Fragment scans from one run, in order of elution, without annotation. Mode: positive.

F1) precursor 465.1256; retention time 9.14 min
mass,int
252.089,66
264.162,108
270.812,124
338.874,86
393.406,60
396.859,999
405.230,100
418.986,387
420.408,54
447.987,299

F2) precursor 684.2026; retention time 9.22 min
mass,int
267.147,45
341.003,131
342.019,185
355.088,174
356.043,115
428.989,629
429.943,999
548.867,105
616.846,150

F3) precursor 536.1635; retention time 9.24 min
mass,int
281.010,507
502.844,431
518.791,999

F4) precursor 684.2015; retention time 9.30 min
mass,int
267.090,40
341.010,413
355.143,205
428.966,999

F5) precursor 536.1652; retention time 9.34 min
mass,int
280.984,628
502.839,391
518.714,999
519.228,64

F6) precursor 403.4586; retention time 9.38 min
mass,int
267.060,492
276.903,88
284.300,160
318.101,77
328.854,81
334.896,999
335.727,104
343.139,94
361.184,69
385.190,179

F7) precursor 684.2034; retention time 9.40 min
mass,int
281.033,79
340.968,391
354.950,230
429.000,999
444.949,45
615.691,40

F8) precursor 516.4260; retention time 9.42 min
mass,int
243.040,185
326.945,136
379.913,190
380.862,129
430.728,153
447.830,999
448.873,183
470.222,120
471.945,128
482.774,150

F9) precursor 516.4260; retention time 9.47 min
mass,int
302.996,123
355.864,137
379.781,170
381.043,95
391.229,101
447.795,999
448.914,341
458.052,91
469.796,321
507.358,266

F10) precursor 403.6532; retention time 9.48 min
mass,int
159.095,114
188.052,63
190.120,234
261.040,61
266.965,415
320.912,99
329.179,394
334.920,999
344.998,215
385.286,128

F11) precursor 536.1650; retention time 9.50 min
mass,int
280.991,652
502.879,372
518.763,999

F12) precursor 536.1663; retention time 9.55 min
mass,int
280.973,528
298.729,45
502.853,311
518.747,999
519.310,51

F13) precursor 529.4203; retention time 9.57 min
mass,int
283.318,72
376.773,71
392.929,312
401.675,51
403.001,78
427.080,148
460.773,999
461.890,98
483.101,119
520.909,109

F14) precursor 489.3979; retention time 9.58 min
mass,int
327.180,449
328.185,999
352.730,110
400.982,60
420.715,153

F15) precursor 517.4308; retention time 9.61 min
mass,int
304.048,42
355.129,81
357.184,99
381.008,570
390.737,128
435.404,43
448.902,999
449.952,50
471.163,111
499.004,98

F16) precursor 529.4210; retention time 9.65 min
mass,int
345.233,76
392.954,377
393.857,84
443.996,104
460.938,999
461.891,338
482.862,74
485.872,75
505.235,103
508.988,149

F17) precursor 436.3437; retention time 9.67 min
mass,int
222.933,234
368.780,49
390.747,999
391.307,515

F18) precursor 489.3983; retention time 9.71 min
mass,int
327.198,409
328.185,999
400.981,56
420.691,122

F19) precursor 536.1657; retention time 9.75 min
mass,int
280.963,640
298.790,43
467.877,42
502.831,417
518.703,999
519.246,153

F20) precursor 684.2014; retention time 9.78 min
mass,int
341.085,240
342.133,291
354.992,141
356.019,166
428.977,737
429.964,999
548.696,94
616.746,238
666.996,40

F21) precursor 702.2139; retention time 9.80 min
mass,int
221.135,113
281.182,43
371.222,106
503.489,114
565.633,317
633.857,619
641.410,106
643.364,47
655.636,49
685.269,999

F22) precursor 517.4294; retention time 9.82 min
mass,int
135.134,56
221.159,123
359.038,55
380.785,360
434.408,50
448.869,999
449.815,104
471.952,120
499.226,56

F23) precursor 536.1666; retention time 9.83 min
mass,int
281.118,480
502.908,319
518.771,999

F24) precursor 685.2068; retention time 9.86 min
mass,int
207.119,44
341.080,362
342.067,282
355.065,220
356.129,184
428.896,605
430.014,999
548.790,164
616.821,173
638.776,65

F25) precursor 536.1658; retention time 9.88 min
mass,int
280.987,611
298.772,44
502.847,443
518.783,999
519.291,51

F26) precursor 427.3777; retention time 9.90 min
mass,int
111.073,117
129.139,324
140.937,45
268.899,999
287.072,276
290.999,72
358.723,167
409.172,80

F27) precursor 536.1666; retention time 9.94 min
mass,int
281.011,535
467.893,40
502.860,360
518.782,999

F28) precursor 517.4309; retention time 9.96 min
mass,int
303.950,53
313.004,92
381.005,180
434.898,108
448.776,999
449.725,84
456.815,74
470.831,199
499.263,122
499.862,55

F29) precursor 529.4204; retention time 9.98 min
mass,int
316.042,102
392.908,486
403.001,225
414.054,120
444.869,152
460.145,281
460.844,999
471.273,45
482.788,459
484.012,195

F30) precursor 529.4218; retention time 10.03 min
mass,int
283.354,96
296.681,72
357.055,51
392.704,196
394.221,59
446.740,91
460.751,999
461.848,138
482.836,187
484.556,85

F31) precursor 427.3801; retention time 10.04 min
mass,int
185.163,42
268.871,999
287.088,370
290.906,102
358.815,243
409.389,106

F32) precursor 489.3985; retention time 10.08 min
mass,int
327.181,478
328.167,999
352.791,145
400.909,205
420.790,309

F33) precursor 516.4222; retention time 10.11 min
mass,int
147.182,60
327.273,84
355.376,313
379.957,142
380.999,275
430.818,67
447.795,927
448.909,999
497.863,227
499.133,193

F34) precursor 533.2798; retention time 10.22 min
mass,int
271.182,53
368.770,129
396.712,999
407.221,89
446.000,53
464.421,586
464.943,784
486.770,96
503.364,51
514.586,105

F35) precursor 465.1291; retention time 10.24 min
mass,int
252.002,114
270.935,143
304.993,97
329.061,126
396.840,999
406.900,111
418.999,155
446.751,313
447.305,87
447.893,639

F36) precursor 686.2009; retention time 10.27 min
mass,int
341.003,144
342.087,46
343.127,286
355.115,89
357.039,95
428.940,333
430.002,288
430.962,999
617.787,150

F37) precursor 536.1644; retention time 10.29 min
mass,int
281.025,516
502.823,390
518.784,999

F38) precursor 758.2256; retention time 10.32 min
mass,int
267.079,61
281.001,999
341.064,262
355.267,48
415.114,118
429.078,298
502.911,174
689.638,116
740.552,54

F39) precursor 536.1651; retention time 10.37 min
mass,int
280.976,539
502.839,440
518.786,999

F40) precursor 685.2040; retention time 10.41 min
mass,int
341.067,180
341.947,337
355.003,86
355.994,214
429.030,537
429.898,999
617.181,41
667.437,48

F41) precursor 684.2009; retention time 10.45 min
mass,int
221.123,48
267.067,49
340.978,276
355.123,207
428.960,999

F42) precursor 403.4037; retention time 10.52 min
mass,int
189.992,78
240.953,54
267.047,410
277.014,138
312.258,124
317.949,50
329.028,179
334.896,999
344.864,148
356.903,70

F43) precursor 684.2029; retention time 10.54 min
mass,int
267.058,43
281.055,40
340.939,341
355.099,279
428.945,999
444.914,52

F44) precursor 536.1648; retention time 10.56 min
mass,int
281.005,485
298.721,42
502.868,359
518.777,999

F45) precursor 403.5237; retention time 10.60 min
mass,int
189.973,182
267.067,273
277.078,100
283.324,102
318.676,58
329.028,136
330.185,81
334.758,999
344.951,68
356.894,126

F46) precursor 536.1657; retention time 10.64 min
mass,int
281.010,693
502.816,451
518.661,999
519.172,259

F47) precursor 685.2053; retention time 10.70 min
mass,int
341.081,145
342.057,123
355.068,111
356.069,184
429.004,620
429.955,999
616.772,102
638.328,45

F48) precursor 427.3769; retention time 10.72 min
mass,int
111.136,72
129.121,409
268.870,999
286.995,333
290.982,53
300.905,45
315.025,61
358.746,196
409.335,70

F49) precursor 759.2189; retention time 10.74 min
mass,int
184.094,294
281.056,999
282.030,457
342.221,78
429.099,96
430.144,250
504.146,548
554.750,86
622.786,280
690.681,334

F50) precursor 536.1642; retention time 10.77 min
mass,int
281.009,450
502.865,361
518.730,999
519.244,48

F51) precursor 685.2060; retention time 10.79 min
mass,int
221.215,61
267.077,49
341.022,160
341.931,208
355.153,145
355.939,120
358.794,85
428.923,471
429.982,999
616.688,65

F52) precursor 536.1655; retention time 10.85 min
mass,int
280.978,527
502.838,369
518.739,999
519.307,55

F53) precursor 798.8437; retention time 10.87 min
mass,int
281.909,41
604.671,118
631.727,41
662.465,235
730.473,999
752.633,200
769.006,193

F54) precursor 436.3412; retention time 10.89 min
mass,int
222.974,164
265.920,46
300.125,72
368.677,118
378.450,50
391.071,999
419.290,85

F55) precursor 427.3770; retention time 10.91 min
mass,int
129.074,427
268.945,999
287.014,429
290.891,60
324.379,49
358.770,220
380.944,53
409.311,86

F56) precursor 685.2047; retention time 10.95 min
mass,int
341.019,361
342.050,273
354.970,114
356.037,205
429.046,677
430.051,999
548.973,126
616.622,173

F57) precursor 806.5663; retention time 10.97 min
mass,int
184.126,999
487.312,91
537.137,64
612.599,60
621.234,59
670.550,186
689.499,69
706.860,77
737.658,209
738.910,139

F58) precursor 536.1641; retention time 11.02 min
mass,int
281.005,502
502.854,345
518.780,999

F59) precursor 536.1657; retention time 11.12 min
mass,int
280.983,532
502.858,340
518.764,999

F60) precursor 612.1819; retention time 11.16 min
mass,int
221.145,46
267.041,53
281.064,58
283.108,43
354.991,589
356.006,406
357.007,999
373.166,72
543.747,57
578.897,67

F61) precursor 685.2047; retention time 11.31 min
mass,int
252.040,43
267.009,42
341.113,209
342.106,137
355.077,81
356.059,195
429.024,716
429.962,999
616.773,102

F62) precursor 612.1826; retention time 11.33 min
mass,int
267.172,73
281.060,82
281.947,49
354.958,637
355.994,438
356.948,999
371.268,56

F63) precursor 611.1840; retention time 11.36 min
mass,int
221.136,69
222.260,57
267.014,63
268.035,61
281.101,111
282.134,90
354.982,704
355.997,999
542.741,57
577.900,59

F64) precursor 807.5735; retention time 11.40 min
mass,int
184.050,999
185.041,129
551.491,50
603.635,70
738.770,132
739.601,48
761.227,42

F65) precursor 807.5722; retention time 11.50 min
mass,int
184.105,999
185.175,109
670.652,95
738.727,204

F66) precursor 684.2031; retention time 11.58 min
mass,int
221.095,51
267.024,55
340.948,428
355.111,150
358.696,60
428.974,999

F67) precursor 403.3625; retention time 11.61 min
mass,int
189.975,118
216.906,53
226.988,58
266.042,48
266.982,226
284.324,135
328.917,54
334.837,999

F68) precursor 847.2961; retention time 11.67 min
mass,int
198.049,200
573.455,70
575.494,126
590.501,108
615.234,176
631.727,74
711.314,199
778.615,999
788.865,115
829.545,308

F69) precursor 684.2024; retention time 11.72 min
mass,int
221.126,40
281.025,44
341.072,369
354.942,177
428.934,999

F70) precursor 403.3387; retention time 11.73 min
mass,int
189.876,102
199.053,69
265.982,242
266.996,158
328.868,352
334.923,999
342.865,95
356.956,122
358.017,72
386.261,126

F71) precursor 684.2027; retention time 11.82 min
mass,int
280.994,47
341.043,418
355.090,230
428.402,93
428.931,999

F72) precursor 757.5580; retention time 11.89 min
mass,int
184.066,999
185.167,125
620.879,48
688.720,138
689.756,45

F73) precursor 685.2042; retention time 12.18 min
mass,int
268.203,48
341.101,307
342.088,261
355.120,122
356.163,179
429.031,375
430.070,999
445.927,78
548.590,65
616.726,116

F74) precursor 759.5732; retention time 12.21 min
mass,int
184.050,999
185.158,92
281.007,189
282.026,166
341.135,54
429.920,69
502.860,43
503.901,89
622.821,104
690.467,64

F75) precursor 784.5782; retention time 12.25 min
mass,int
184.016,999
185.156,166
186.092,55
599.344,143
599.891,60
648.039,92
648.782,43
715.924,74
716.809,55

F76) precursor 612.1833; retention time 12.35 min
mass,int
221.125,88
269.013,74
283.065,131
354.991,638
355.964,468
356.949,999
370.971,81
543.879,96
579.036,81
579.592,60

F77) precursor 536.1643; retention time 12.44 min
mass,int
281.009,508
502.883,328
518.746,999

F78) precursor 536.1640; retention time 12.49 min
mass,int
281.010,486
502.847,344
518.795,999

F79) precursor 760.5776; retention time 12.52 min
mass,int
184.045,999
185.067,321
186.079,102
281.116,197
283.135,157
429.105,124
430.235,81
504.862,61
623.888,57
624.813,48

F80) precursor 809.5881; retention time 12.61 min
mass,int
184.151,999
185.090,133
480.312,118
488.464,125
552.847,137
553.448,117
658.724,100
672.771,49
740.418,364
766.507,165

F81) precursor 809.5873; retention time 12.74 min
mass,int
184.148,999
185.123,300
480.260,64
481.247,92
487.518,42
553.225,52
672.852,149
740.505,79
766.589,153

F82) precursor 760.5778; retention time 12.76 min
mass,int
184.044,999
185.158,278
186.168,63
281.053,144
283.277,47
504.241,42

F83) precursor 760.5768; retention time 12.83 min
mass,int
184.039,999
185.059,180
186.003,94
281.088,151
282.026,58
429.075,61
504.955,44
623.779,62
691.790,49

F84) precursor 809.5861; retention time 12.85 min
mass,int
184.141,999
185.086,120
487.368,53
552.269,200
553.297,146
672.992,73
766.291,84
791.140,77

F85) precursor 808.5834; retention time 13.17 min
mass,int
184.040,999
185.143,71
480.309,52
552.302,164
748.457,116
765.401,67

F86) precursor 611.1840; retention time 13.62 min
mass,int
221.001,58
268.134,46
281.134,81
282.078,64
283.258,175
355.014,787
356.005,999
542.705,73
577.889,72
579.559,209

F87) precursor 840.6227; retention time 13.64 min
mass,int
283.090,227
377.133,102
735.233,150
758.217,152
771.504,137
772.269,333
773.044,141
780.487,999
782.748,481
817.224,183

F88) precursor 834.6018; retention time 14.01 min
mass,int
356.170,320
504.864,285
506.499,196
529.128,171
543.181,208
649.537,820
747.397,976
775.525,999
788.688,166
817.405,460

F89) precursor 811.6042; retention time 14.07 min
mass,int
184.115,999
185.237,198
529.368,90
742.742,155

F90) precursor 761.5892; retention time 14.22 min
mass,int
184.014,999
185.065,161
282.186,51
624.713,101

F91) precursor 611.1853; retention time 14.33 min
mass,int
221.146,78
267.055,100
268.036,56
281.014,54
282.132,100
283.351,101
354.979,845
355.964,999
372.040,62
593.516,54

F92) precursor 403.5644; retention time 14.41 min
mass,int
189.926,243
226.880,87
233.190,59
265.960,155
267.011,351
276.803,105
329.062,121
334.802,999
335.929,104
386.289,163

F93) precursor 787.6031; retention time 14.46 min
mass,int
184.087,999
185.190,161
650.702,111
718.806,48

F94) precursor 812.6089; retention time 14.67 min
mass,int
184.146,999
185.032,310
443.364,58
463.361,304
506.526,115
508.349,308
528.274,662
627.548,140
676.071,63
769.452,183

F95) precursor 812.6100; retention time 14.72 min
mass,int
184.133,999
185.159,178
186.122,133
443.302,72
463.236,321
508.370,159
528.303,691
627.505,106
765.804,75
769.483,259

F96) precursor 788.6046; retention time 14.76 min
mass,int
184.076,999
185.155,284
186.197,65
638.857,44
651.619,61
719.893,144

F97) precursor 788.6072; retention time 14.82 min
mass,int
184.133,999
185.126,169
504.219,140
516.895,54
652.026,81
719.691,62
720.861,54

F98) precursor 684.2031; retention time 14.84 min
mass,int
207.189,45
267.027,56
337.340,80
338.262,42
340.963,267
355.047,150
428.972,999
666.608,65

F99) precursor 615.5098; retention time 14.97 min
mass,int
269.233,113
287.243,188
355.901,214
357.071,770
358.037,916
358.986,920
360.089,459
478.687,137
546.821,359
598.379,999

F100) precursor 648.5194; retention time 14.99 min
mass,int
201.257,106
203.211,63
213.238,47
259.285,46
269.232,271
287.219,613
327.221,999
487.232,574
511.690,52
631.314,594

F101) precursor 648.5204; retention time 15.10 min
mass,int
201.247,98
203.232,46
269.178,194
287.152,444
327.156,999
487.323,549
511.827,48
631.326,380

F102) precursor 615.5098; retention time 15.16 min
mass,int
355.256,193
357.067,689
357.962,999
359.163,652
360.096,754
362.089,188
478.726,445
488.356,253
546.917,286
598.219,769

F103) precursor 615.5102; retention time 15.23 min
mass,int
284.079,136
355.912,236
357.175,502
358.148,308
359.176,999
360.049,351
478.770,219
546.795,223
597.394,128
598.228,270

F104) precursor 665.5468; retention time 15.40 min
mass,int
552.297,214
553.367,90
596.697,83
608.285,137
609.210,999

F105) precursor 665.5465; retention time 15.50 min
mass,int
352.118,45
552.354,110
553.177,235
608.258,186
609.334,999

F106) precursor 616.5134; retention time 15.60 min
mass,int
302.316,113
304.091,47
360.142,99
459.455,48
479.913,166
481.038,99
547.908,999
548.854,300
555.323,93
599.434,342

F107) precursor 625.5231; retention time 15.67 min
mass,int
327.180,261
328.193,243
463.317,307
464.312,999
608.390,57

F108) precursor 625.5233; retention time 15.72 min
mass,int
327.163,242
328.164,250
463.268,293
464.286,999
608.400,55

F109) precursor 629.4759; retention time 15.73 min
mass,int
349.132,174
463.267,248
485.273,999

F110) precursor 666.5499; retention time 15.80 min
mass,int
283.275,229
311.357,999
327.303,205
553.425,265
554.308,193
597.757,822
598.828,427
609.210,447
610.364,959
646.644,259

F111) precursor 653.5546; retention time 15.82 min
mass,int
311.286,288
416.678,122
509.348,628
516.667,654
524.951,132
584.465,999
585.124,144
585.767,697
618.767,140
636.409,781

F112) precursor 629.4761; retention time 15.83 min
mass,int
349.158,162
463.257,244
485.257,999

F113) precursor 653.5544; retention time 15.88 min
mass,int
326.402,119
328.228,136
355.231,106
448.273,70
491.091,50
509.179,168
516.714,228
522.807,240
584.701,999
585.679,382

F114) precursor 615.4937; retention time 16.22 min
mass,int
303.279,149
313.260,104
335.219,81
337.302,153
359.132,999
361.251,101
546.735,136
598.137,74

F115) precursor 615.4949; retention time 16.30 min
mass,int
303.261,341
313.341,123
333.340,55
335.269,105
337.327,92
357.155,52
358.145,75
359.199,999
361.327,49
546.820,98

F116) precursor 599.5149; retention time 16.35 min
mass,int
313.314,724
437.230,98
438.339,880
448.960,253
462.792,444
472.736,219
514.674,114
530.712,999
531.843,441
582.320,114

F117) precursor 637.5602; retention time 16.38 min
mass,int
310.279,111
311.340,62
337.358,159
338.126,153
340.271,109
500.748,137
568.703,122
602.428,999
619.644,151
620.420,919

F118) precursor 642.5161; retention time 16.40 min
mass,int
302.917,365
304.365,288
339.388,363
340.273,573
359.331,761
360.301,999
361.269,328
362.326,405
505.770,256
574.009,349

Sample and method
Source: Mus musculus
Instrument: LTQ-FT Thermo Scientific
Preparation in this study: Lipid droplets isolated from mouse liver, lipids extracted, diluted 1:50 for TG and 1:3 for phospholipids; reverse-phase C18 UHPLC (Hypersil GOLD) with positive ESI on LTQ-FT Ultra.
This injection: treatment: fed normal chow diet; method: TG positive mode LC-MS, LTQ ion trap; material: hepatocyte lipid droplets; genotype: wild type
Project: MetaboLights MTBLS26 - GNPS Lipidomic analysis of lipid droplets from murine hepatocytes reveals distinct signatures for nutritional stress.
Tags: murine
